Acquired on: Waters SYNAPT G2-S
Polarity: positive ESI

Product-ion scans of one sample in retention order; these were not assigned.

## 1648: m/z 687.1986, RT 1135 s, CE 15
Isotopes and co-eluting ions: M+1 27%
strong (>30%): 343.0154 341.0174 342.0171 430.0861 207.0327 221.0840 266.9997 268.9936 134.9359 356.0730

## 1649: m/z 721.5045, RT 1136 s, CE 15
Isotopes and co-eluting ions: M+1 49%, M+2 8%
strong (>30%): 112.8952 308.3297 123.1161 418.1230 221.0883 376.8748 721.4969 277.2147 707.0299 109.1010

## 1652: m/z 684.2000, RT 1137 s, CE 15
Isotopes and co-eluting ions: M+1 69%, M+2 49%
strong (>30%): 341.0168 429.0869 221.0843 207.0323 355.0703
medium (5-30%): 266.9984 147.0656 342.0170 430.0888 281.0516

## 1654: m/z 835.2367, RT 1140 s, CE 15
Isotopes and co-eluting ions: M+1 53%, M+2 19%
strong (>30%): 357.0668 281.0509 356.0713 355.0711 282.0522 221.0854 341.0153
medium (5-30%): 207.0328 222.0847 343.0141

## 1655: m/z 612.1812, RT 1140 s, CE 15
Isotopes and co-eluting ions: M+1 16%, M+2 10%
strong (>30%): 356.0707 355.0695 266.9975 357.0631 281.0511 268.9964 267.9979 283.0462 358.0683 221.0853

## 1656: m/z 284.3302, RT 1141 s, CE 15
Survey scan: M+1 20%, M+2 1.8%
strong (>30%): 284.3308
weak (<5%): 171.0831 250.9634 240.2347 192.9821 252.9403 239.8699 176.1096 113.0802 267.0138

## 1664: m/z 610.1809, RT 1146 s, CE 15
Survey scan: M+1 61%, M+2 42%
strong (>30%): 355.0687 266.9986 281.0500 221.0838
medium (5-30%): 400.9829 356.0689 147.0661 357.0646 268.0020 282.0506

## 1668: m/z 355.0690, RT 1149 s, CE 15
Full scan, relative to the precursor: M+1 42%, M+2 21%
strong (>30%): 266.9987 250.9696 268.0003
medium (5-30%): 324.9851 199.1105 326.9654 274.1995 263.2097 296.2929 340.1888

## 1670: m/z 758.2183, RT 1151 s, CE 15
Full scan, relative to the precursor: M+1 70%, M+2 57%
strong (>30%): 281.0503 341.0174
medium (5-30%): 147.0658 221.0845 207.0324 282.0511 326.9652 758.2186 342.0177 415.0364

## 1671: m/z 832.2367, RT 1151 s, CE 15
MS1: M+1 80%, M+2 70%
strong (>30%): 355.0684 281.0501 221.0846 356.0702 341.0165
medium (5-30%): 266.9980 147.0656 357.0656 282.0511 207.0327

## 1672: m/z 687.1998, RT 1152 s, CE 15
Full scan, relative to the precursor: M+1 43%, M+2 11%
strong (>30%): 343.0143 341.0160 342.0162 221.0830 207.0318 283.0509
medium (5-30%): 267.0000 430.0866 344.0155 208.0305

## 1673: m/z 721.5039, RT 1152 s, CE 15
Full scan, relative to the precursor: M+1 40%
strong (>30%): 267.7571 160.8733 300.0868 499.1564 461.4120 492.3450 112.8943 186.8283 644.3215 171.0993

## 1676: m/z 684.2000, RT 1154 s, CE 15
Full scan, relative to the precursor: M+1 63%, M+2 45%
strong (>30%): 341.0166 429.0876 221.0843 355.0685 207.0317 266.9984 342.0172
medium (5-30%): 147.0658 343.0155 281.0491

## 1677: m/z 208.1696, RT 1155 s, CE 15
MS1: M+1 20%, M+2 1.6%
strong (>30%): 208.1687 192.1382 178.1227 193.1476
medium (5-30%): 162.0907 176.1065 193.1402 177.1109 163.0984 148.0783

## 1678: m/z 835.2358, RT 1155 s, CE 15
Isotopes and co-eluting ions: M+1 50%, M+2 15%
strong (>30%): 357.0677 356.0705 355.0688 221.0831 281.0517 282.0514 283.0449 835.2382 281.0464
medium (5-30%): 343.0178

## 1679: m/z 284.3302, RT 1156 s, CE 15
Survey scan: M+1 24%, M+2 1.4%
strong (>30%): 284.3316
medium (5-30%): 251.9710
weak (<5%): 222.9345 250.9700 165.1261 240.2287 226.2452 115.0520 185.1083 225.1140

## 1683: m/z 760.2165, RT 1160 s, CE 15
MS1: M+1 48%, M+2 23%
strong (>30%): 281.0501 282.0508 283.0492 147.0658 207.0325 341.0158 342.0180
medium (5-30%): 221.0878 223.0822 266.9987

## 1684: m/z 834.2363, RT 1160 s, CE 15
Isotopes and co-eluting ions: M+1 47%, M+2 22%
strong (>30%): 355.0690 281.0499 356.0721 221.0847 357.0654 282.0500
medium (5-30%): 834.2337 267.0009 283.0484 207.0328

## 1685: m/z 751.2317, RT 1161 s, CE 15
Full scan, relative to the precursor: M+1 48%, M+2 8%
strong (>30%): 495.2669 227.2027 112.8945 114.8933 338.6808 474.3653 453.3489 236.1662 107.1257 156.9716

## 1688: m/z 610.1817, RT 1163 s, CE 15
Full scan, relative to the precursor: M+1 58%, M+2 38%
strong (>30%): 355.0695 266.9977 281.0509 221.0844 356.0683 147.0658
medium (5-30%): 400.9829 282.0511 267.9991 326.9649

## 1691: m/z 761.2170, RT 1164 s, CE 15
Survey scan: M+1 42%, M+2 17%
strong (>30%): 281.0510 283.0499 282.0502 147.0655 343.0143 207.0334 357.0704 342.0170
medium (5-30%): 283.0432 417.0325

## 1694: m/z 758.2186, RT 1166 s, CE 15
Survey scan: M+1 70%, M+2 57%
strong (>30%): 281.0511 341.0163
medium (5-30%): 221.0850 282.0508 147.0660 207.0321 355.0703 326.9648 429.0876 415.0330

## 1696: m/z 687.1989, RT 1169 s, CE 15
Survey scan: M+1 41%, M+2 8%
strong (>30%): 343.0154 342.0169 341.0133 207.0326 431.0866 344.0168 357.0678 281.0484 221.0818 356.0637

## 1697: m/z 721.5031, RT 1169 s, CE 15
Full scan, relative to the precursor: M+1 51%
strong (>30%): 700.6943 539.1358 721.4966 114.8934 655.5259 241.1544 335.2597 713.0156 172.1129 579.3521

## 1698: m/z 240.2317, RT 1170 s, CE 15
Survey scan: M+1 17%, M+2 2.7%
strong (>30%): 240.2296 240.2350 156.0822 222.1694 167.0755 206.1393 140.1439 108.0843 121.0781 129.0682

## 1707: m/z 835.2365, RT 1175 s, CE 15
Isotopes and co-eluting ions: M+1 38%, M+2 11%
strong (>30%): 357.0676 281.0509 355.0700 221.0835 282.0493 283.0473 356.0710 267.0019
medium (5-30%): 341.0170 266.9957

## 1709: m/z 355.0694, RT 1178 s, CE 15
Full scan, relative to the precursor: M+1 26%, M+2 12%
strong (>30%): 267.0003 250.9689 250.9628 339.1877 268.9999 324.9869 251.9734
medium (5-30%): 341.0161 270.9919 355.0732

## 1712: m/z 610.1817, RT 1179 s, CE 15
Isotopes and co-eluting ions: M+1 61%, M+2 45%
strong (>30%): 266.9997 355.0685 281.0505 221.0848 356.0678
medium (5-30%): 147.0651 267.9987 357.0692 282.0505 400.9834

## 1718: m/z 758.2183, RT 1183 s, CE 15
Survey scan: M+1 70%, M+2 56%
strong (>30%): 281.0502 341.0172
medium (5-30%): 221.0850 207.0319 147.0658 282.0530 415.0366 355.0687 326.9657 758.2167

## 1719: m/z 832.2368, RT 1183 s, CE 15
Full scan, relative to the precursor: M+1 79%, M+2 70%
strong (>30%): 355.0692 281.0504 221.0848 356.0692 266.9982 341.0176
medium (5-30%): 147.0659 282.0517 415.0339 357.0663

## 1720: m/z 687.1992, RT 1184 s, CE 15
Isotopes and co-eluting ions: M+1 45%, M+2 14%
strong (>30%): 343.0145 341.0196 221.0842 147.0669 283.0485 256.3227 266.9989 342.0149
medium (5-30%): 208.0325 209.0304

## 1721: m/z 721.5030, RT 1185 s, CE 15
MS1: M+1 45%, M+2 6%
strong (>30%): 196.9771
medium (5-30%): 721.4944 618.5809 626.3126 148.0868 112.8966 236.1439 211.0944 483.1661 339.3272

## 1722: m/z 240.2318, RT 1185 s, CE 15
strong (>30%): 240.2357 101.1332 137.0835 240.2289 156.1686
medium (5-30%): 214.1320 198.1183 198.1045 211.1395 222.1612

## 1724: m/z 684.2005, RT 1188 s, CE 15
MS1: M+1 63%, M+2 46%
strong (>30%): 341.0173 429.0875 221.0836 355.0690 207.0325
medium (5-30%): 281.0502 266.9985 147.0654 342.0210 343.0144

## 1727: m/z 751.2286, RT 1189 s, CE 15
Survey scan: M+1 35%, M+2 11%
strong (>30%): 236.1485 551.3239 325.2469 640.6271 112.8953 474.3792 699.4597 493.4164 749.6836 461.0136

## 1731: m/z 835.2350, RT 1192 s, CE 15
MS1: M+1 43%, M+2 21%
strong (>30%): 357.0665 356.0689 281.0508 282.0497 355.0696 221.0838 266.9993 835.2470 222.0856 268.0007

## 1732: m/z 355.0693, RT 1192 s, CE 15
strong (>30%): 266.9984 339.1837 222.9359
medium (5-30%): 268.0017 268.9944 108.0137 341.0140 296.2973 296.9203 250.9637

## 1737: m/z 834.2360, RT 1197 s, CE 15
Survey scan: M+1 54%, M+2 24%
strong (>30%): 355.0695 356.0697 281.0510 221.0845 282.0512 357.0641 266.9973 283.0482 357.0719
medium (5-30%): 147.0640

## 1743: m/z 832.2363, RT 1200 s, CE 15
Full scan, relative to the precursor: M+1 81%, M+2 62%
strong (>30%): 355.0689 281.0507 221.0840
medium (5-30%): 356.0687 266.9981 207.0320 147.0657 341.0169 357.0656 267.9991

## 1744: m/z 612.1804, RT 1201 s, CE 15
strong (>30%): 357.0663 355.0697 266.9972 281.0486 221.0847 356.0732 268.9988
medium (5-30%): 356.0634 283.0462 222.0879

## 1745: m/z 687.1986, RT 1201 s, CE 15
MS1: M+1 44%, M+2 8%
strong (>30%): 341.0171 343.0155 342.0181 431.0869 221.0849 209.0283 357.0690 223.0813 207.0324 283.0453

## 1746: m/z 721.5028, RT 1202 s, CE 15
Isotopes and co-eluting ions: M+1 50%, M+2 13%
strong (>30%): 192.7825
medium (5-30%): 721.4962 551.2741 112.8973 133.1019 689.4274 368.3306 156.9948 429.1673 187.1479

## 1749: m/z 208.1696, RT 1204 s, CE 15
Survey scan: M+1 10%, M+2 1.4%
strong (>30%): 208.1693 192.1386 193.1451 178.1237
medium (5-30%): 176.1067 177.1145 162.0908 194.1455 163.1012 149.0854

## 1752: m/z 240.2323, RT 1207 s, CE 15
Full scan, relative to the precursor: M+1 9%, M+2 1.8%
strong (>30%): 240.2346 184.1026
medium (5-30%): 184.1113 185.0836 197.1076 170.0711 206.1502 180.1702 165.1553 198.0999

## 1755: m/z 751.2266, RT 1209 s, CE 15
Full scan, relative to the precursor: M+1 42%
strong (>30%): 227.1974 236.1515 751.2310 414.1270 514.4033 495.3263 644.9548 474.3745 300.8219 309.9687

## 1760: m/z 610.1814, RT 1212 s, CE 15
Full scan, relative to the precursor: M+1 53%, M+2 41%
strong (>30%): 355.0696 266.9986 281.0514 221.0842 356.0690
medium (5-30%): 147.0661 400.9826 357.0690 267.9996 268.9954

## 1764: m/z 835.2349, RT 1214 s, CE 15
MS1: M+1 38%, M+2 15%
strong (>30%): 355.0693 357.0659 356.0701 147.0660 835.2372 281.0491 267.0012 282.0504 283.0502 223.0811

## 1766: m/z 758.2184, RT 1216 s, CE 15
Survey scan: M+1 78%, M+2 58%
strong (>30%): 281.0511 341.0164
medium (5-30%): 282.0517 221.0850 147.0663 415.0349 429.0842 326.9652 207.0318 355.0662

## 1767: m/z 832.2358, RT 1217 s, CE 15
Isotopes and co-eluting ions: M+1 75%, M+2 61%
strong (>30%): 355.0688 281.0504 221.0834 356.0697
medium (5-30%): 341.0165 266.9974 207.0310 147.0668 357.0654 222.0858

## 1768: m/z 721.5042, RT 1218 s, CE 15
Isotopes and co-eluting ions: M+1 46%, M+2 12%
strong (>30%): 721.5002 413.4532 375.3712 702.5904 247.2026 112.8943 283.8463 686.8514
medium (5-30%): 418.8339 580.4875

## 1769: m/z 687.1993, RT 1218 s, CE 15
strong (>30%): 342.0184 431.0872 343.0195 343.0120 147.0665 344.0158 430.0869 221.0869 341.0186 355.0676

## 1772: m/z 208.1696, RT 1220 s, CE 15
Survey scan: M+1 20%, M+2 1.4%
strong (>30%): 192.1391 208.1693 193.1477
medium (5-30%): 162.0919 176.1077 193.1418 178.1253 178.1203 177.1138 165.1138

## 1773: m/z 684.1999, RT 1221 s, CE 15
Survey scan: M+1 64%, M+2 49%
strong (>30%): 341.0168 221.0842 207.0323 429.0889
medium (5-30%): 355.0690 266.9998 342.0182 281.0507 343.0160 147.0654

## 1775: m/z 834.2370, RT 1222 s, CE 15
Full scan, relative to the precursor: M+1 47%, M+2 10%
strong (>30%): 355.0681 281.0485 221.0837 357.0665 356.0728 341.0163 267.0002 283.0491
medium (5-30%): 147.0653 282.0462

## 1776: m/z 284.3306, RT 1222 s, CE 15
strong (>30%): 284.3308
weak (<5%): 138.8432 181.1220 227.1505 128.0522 149.0963 240.1277 148.1138 151.0838 240.2312

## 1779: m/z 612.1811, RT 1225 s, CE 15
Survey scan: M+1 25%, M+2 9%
strong (>30%): 357.0683 355.0703 221.0849 356.0728 281.0497 268.9947 266.9940 267.0019 267.9965 222.0853

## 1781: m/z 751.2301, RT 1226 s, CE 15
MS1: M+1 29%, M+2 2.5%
strong (>30%): 236.1515 372.8209 176.8752 663.4348 227.1996 112.8990 367.3513 438.3549 114.8932 555.7253

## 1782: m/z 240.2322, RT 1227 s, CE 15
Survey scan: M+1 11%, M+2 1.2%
strong (>30%): 168.0829 211.0970 209.1134 228.0727 109.0760 222.1807 240.2287 179.0951 193.0027 162.1041

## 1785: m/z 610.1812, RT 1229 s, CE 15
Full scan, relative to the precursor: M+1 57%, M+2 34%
strong (>30%): 355.0682 266.9983 221.0841 356.0689 281.0509
medium (5-30%): 400.9817 147.0662 357.0706 267.9983 282.0502

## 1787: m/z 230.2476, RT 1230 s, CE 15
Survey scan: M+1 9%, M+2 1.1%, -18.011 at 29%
strong (>30%): 230.2501 213.1144 216.1507 171.0902 172.0762 190.1180 146.0733 131.0631 132.0825 103.0533
